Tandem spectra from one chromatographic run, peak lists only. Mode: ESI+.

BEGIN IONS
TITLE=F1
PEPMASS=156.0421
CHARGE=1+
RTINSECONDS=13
72.937 8
73.938 5
74.097 17
77.018 2
86.039 2
87.100 2
90.948 3
96.937 2
113.963 7
114.947 2
114.966 7
115.965 2
117.002 2
130.063 14
131.974 2
132.959 3
132.976 4
133.975 2
137.965 2
140.951 2
141.959 2
156.042 100
END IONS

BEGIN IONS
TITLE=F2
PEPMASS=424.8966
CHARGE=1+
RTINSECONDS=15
90.977 100
220.934 69
288.921 36
END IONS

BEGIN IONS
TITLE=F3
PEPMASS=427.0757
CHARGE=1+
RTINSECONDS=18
90.976 4
158.996 8
170.996 10
185.012 5
189.007 9
201.007 6
213.007 6
219.017 9
237.028 8
261.028 45
279.038 100
307.032 7
321.049 21
427.079 5
END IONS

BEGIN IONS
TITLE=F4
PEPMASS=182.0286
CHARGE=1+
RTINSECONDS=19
116.966 12
130.982 14
144.997 9
156.997 6
159.013 100
END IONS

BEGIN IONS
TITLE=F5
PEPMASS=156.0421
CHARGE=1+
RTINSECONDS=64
54.007 1
72.937 6
73.938 2
74.097 14
90.948 3
94.993 2
113.964 6
114.965 6
115.964 3
130.063 11
131.974 4
132.975 3
134.911 2
156.042 100
END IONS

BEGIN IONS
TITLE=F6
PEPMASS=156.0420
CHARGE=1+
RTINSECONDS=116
67.969 2
72.937 6
73.938 2
74.097 18
96.937 2
108.958 2
113.964 7
114.965 7
117.879 2
130.063 13
131.974 3
132.958 2
132.976 2
156.042 100
END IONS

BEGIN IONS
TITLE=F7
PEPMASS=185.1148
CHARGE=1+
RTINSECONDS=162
84.960 67
102.970 13
120.980 3
134.012 5
143.996 13
162.007 18
185.115 100
END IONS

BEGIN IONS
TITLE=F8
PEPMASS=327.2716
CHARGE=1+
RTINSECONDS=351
77.005 17
83.085 4
89.060 5
95.016 100
118.031 7
240.910 4
309.262 4
310.310 12
312.806 4
327.271 29
END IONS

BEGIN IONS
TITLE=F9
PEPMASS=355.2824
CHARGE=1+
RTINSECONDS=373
51.049 5
93.037 6
95.016 17
209.792 8
308.899 23
334.115 7
355.281 100
END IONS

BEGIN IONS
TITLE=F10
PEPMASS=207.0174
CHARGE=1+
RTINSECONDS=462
115.964 100
116.972 6
124.087 7
133.974 36
156.990 5
165.113 5
165.990 7
184.001 16
END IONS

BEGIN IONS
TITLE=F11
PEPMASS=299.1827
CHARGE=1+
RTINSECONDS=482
52.896 5
57.894 5
253.177 11
297.162 8
299.183 100
END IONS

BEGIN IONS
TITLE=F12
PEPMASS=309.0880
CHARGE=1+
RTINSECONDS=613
90.977 10
227.035 13
228.019 11
229.014 11
268.061 100
309.088 10
END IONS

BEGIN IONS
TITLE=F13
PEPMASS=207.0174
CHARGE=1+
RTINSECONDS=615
115.964 100
116.972 6
133.974 37
156.990 5
165.991 8
184.001 14
END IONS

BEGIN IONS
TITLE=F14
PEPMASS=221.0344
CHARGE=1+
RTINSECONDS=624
84.960 11
154.028 12
156.969 4
198.018 100
221.034 7
END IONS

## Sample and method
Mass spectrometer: Q Exactive
Extract: methanol-water (1:1)
Drug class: phosphodiesterase 5 inhibitor
Material: drug tablet or capsule
Method: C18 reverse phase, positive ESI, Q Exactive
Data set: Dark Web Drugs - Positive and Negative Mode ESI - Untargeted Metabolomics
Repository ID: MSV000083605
